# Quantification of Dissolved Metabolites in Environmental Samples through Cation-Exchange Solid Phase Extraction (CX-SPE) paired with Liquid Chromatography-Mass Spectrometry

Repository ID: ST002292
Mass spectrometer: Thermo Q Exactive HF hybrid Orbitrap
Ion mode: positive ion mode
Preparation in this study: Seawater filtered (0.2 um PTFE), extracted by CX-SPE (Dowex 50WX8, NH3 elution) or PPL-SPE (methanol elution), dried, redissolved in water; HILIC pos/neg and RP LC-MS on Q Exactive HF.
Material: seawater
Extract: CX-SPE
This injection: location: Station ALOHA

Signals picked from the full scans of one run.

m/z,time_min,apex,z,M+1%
89.060,0.04,1.6e5,-,-
109.102,0.04,1.4e5,-,-
142.996,0.04,1.2e5,-,-
111.117,0.04,7.6e4,-,-
123.117,0.04,7.6e4,-,-
159.026,0.04,7.3e4,-,-
151.112,0.04,6.4e4,-,-
85.102,0.04,5.3e4,-,-
184.043,0.04,5.0e4,-,-
137.133,0.05,9.3e4,-,-
128.107,0.07,1.3e5,-,-
181.098,0.10,3.8e4,-,-
380.174,0.14,1.1e5,-,-
207.018,0.14,7.9e4,-,-
336.148,0.14,7.9e4,-,-
422.185,0.14,7.5e4,-,-
394.190,0.14,4.9e4,-,-
91.042,0.14,3.2e4,-,-
381.239,0.15,6.2e4,-,-
398.126,0.15,5.9e4,-,-
179.035,0.15,4.4e4,-,-
101.080,0.15,3.7e4,-,-
140.144,0.15,3.6e4,-,-
190.108,0.15,3.5e4,-,-
162.009,0.17,1.1e5,-,-
449.338,0.17,5.6e4,-,-
302.244,0.17,5.0e4,-,-
252.138,0.17,4.8e4,-,-
394.234,0.18,7.7e4,-,-
136.971,0.18,7.0e4,-,-
282.030,0.18,6.6e4,-,-
343.296,0.18,5.0e4,-,-
302.223,0.18,4.9e4,-,-
286.249,0.18,4.1e4,-,-
449.265,0.18,3.9e4,-,-
94.025,0.18,3.9e4,-,-
298.176,0.18,3.6e4,-,-
371.093,0.18,3.3e4,-,-
371.229,0.18,3.1e4,-,-
416.374,0.18,2.3e4,-,-
286.213,0.18,2.3e4,-,-
430.281,0.18,2.2e4,-,-
329.171,0.18,2.1e4,-,-
445.384,0.20,5.0e4,-,-
164.007,0.20,4.8e4,-,-
312.276,0.20,4.4e4,-,-
149.014,0.20,4.1e4,-,-
396.169,0.20,4.1e4,-,-
256.133,0.20,3.2e4,-,-
90.011,0.22,4.0e4,-,-
148.112,0.22,3.6e4,-,-
300.195,0.22,3.5e4,-,-
340.084,0.23,1.4e5,-,-
405.054,0.23,7.0e4,-,-
323.057,0.23,3.7e4,-,-
371.327,0.23,2.4e4,-,-
217.107,0.23,2.0e4,-,-
285.181,0.25,1.6e5,-,-
288.207,0.25,4.1e4,-,-
252.025,0.25,2.5e4,-,-
322.165,0.25,2.3e4,-,-
134.071,0.25,2.1e4,-,-
244.264,0.25,1.8e4,-,-
304.249,0.26,4.3e4,-,-
227.139,0.26,3.7e4,-,-
130.065,0.26,3.2e4,-,-
407.050,0.26,2.7e4,-,-
150.092,0.26,2.0e4,-,-
297.050,0.28,7.2e4,-,-
615.262,0.28,5.2e4,-,-
108.081,0.28,4.7e4,-,-
505.222,0.28,3.9e4,-,-
275.278,0.28,3.5e4,-,-
403.234,0.28,2.2e4,-,-
316.176,0.30,4.4e4,-,-
252.049,0.30,2.7e4,-,-
154.086,0.31,2.1e4,-,-
164.119,0.31,2.0e4,-,-
431.385,0.33,7.9e4,-,-
138.969,0.33,7.8e4,-,-
91.051,0.33,6.4e4,-,-
193.095,0.33,4.0e4,-,-
82.946,0.33,2.3e4,-,-
308.197,0.33,2.2e4,-,-
247.166,0.33,2.2e4,-,-
223.977,0.35,4.3e4,-,-
180.160,0.35,3.2e4,-,-
208.170,0.35,2.2e4,-,-
136.112,0.35,2.2e4,-,-
110.080,0.35,1.9e4,-,-
209.129,0.35,1.7e4,-,-
186.185,0.37,5.1e4,-,-
144.928,0.37,5.1e4,-,-
141.066,0.37,2.3e4,-,-
170.118,0.37,2.2e4,-,-
127.050,0.37,2.1e4,-,-
220.134,0.38,2.1e4,-,-
161.096,0.40,1.9e4,-,-
135.102,0.41,2.9e4,-,-
80.948,0.43,5.1e4,-,-
133.064,0.43,5.0e4,-,-
467.147,0.43,4.5e4,-,-
126.128,0.43,2.1e4,-,-
355.103,0.44,4.9e4,-,-
78.956,0.44,3.1e4,-,-
220.170,0.44,2.1e4,-,-
288.145,0.44,2.1e4,-,-
329.171,0.44,2.0e4,-,-
105.045,0.46,1.2e5,-,-
292.036,0.46,9.8e4,-,-
226.108,0.46,2.9e4,-,-
124.040,0.46,2.8e4,-,-
493.327,0.46,2.2e4,-,-
141.114,0.46,2.2e4,-,-
151.012,0.46,1.7e4,-,-
245.113,0.48,1.7e4,-,-
91.042,0.49,2.3e4,-,-
105.045,0.51,1.2e5,-,-
319.055,0.51,2.2e4,-,-
220.133,0.51,2.2e4,-,-
229.199,0.51,2.1e4,-,-
88.022,0.51,1.9e4,-,-
61.062,0.51,1.9e4,-,-
158.081,0.51,1.9e4,-,-
153.066,0.51,1.9e4,-,-
124.112,0.51,1.8e4,-,-
251.223,0.51,1.8e4,-,-
166.975,0.53,9.5e4,-,-
256.059,0.53,8.8e4,-,-
212.900,0.53,2.6e4,-,-
397.166,0.53,2.6e4,-,-
211.295,0.54,2.7e4,-,-
121.076,0.54,2.3e4,-,-
126.086,0.56,3.5e4,-,-
198.186,0.56,2.6e4,-,-
191.129,0.56,2.5e4,-,-
680.481,0.56,2.2e4,-,-
438.249,0.56,2.1e4,-,-
533.350,0.56,2.1e4,-,-
371.327,0.56,1.9e4,-,-
105.070,0.56,1.8e4,-,-
139.018,0.56,1.8e4,-,-
165.102,0.57,4.8e4,-,-
294.033,0.57,3.6e4,-,-
399.972,0.57,3.0e4,-,-
163.076,0.57,2.7e4,-,-
224.100,0.57,2.6e4,-,-
411.261,0.57,2.5e4,-,-
410.184,0.57,2.2e4,-,-
388.211,0.57,2.1e4,-,-
154.134,0.57,1.8e4,-,-
286.176,0.57,1.7e4,-,-
315.301,0.59,2.7e4,-,-
416.374,0.59,2.5e4,-,-
198.149,0.59,2.4e4,-,-
329.171,0.59,2.0e4,-,-
179.064,0.60,2.9e4,-,-
209.129,0.60,2.5e4,-,-
110.080,0.60,2.3e4,-,-
358.201,0.60,1.9e4,-,-
180.113,0.60,1.7e4,-,-
503.124,0.62,6.2e4,-,-
288.290,0.62,5.2e4,-,-
492.325,0.62,5.0e4,-,-
294.952,0.62,4.2e4,-,-
313.996,0.62,3.7e4,-,-
126.078,0.62,3.1e4,-,-
540.535,0.62,2.6e4,-,-
352.321,0.62,2.0e4,-,-
82.053,0.62,2.0e4,-,-
227.184,0.62,1.9e4,-,-
413.988,0.64,7.0e4,-,-
405.200,0.64,5.7e4,-,-
336.326,0.64,4.7e4,-,-
195.088,0.64,3.7e4,-,-
438.180,0.64,3.2e4,-,-
304.176,0.64,2.2e4,-,-
156.138,0.64,1.8e4,-,-
354.336,0.64,1.7e4,-,-
257.165,0.65,6.7e4,-,-
230.140,0.65,4.9e4,-,-
317.171,0.65,2.4e4,-,-
111.081,0.65,2.2e4,-,-
194.997,0.65,2.1e4,-,-
234.185,0.65,2.1e4,-,-
137.082,0.65,2.0e4,-,-
272.970,0.67,1.5e5,-,-
452.322,0.67,2.4e4,-,-
337.184,0.67,2.3e4,-,-
220.170,0.67,2.1e4,-,-
390.239,0.67,2.0e4,-,-
251.991,0.68,4.2e4,-,-
210.113,0.68,3.0e4,-,-
443.032,0.68,2.1e4,-,-
151.033,0.68,1.9e4,-,-
663.454,0.68,1.8e4,-,-
105.045,0.70,1.2e5,-,-
578.275,0.70,4.4e4,-,-
297.160,0.70,3.5e4,-,-
249.124,0.70,3.1e4,-,-
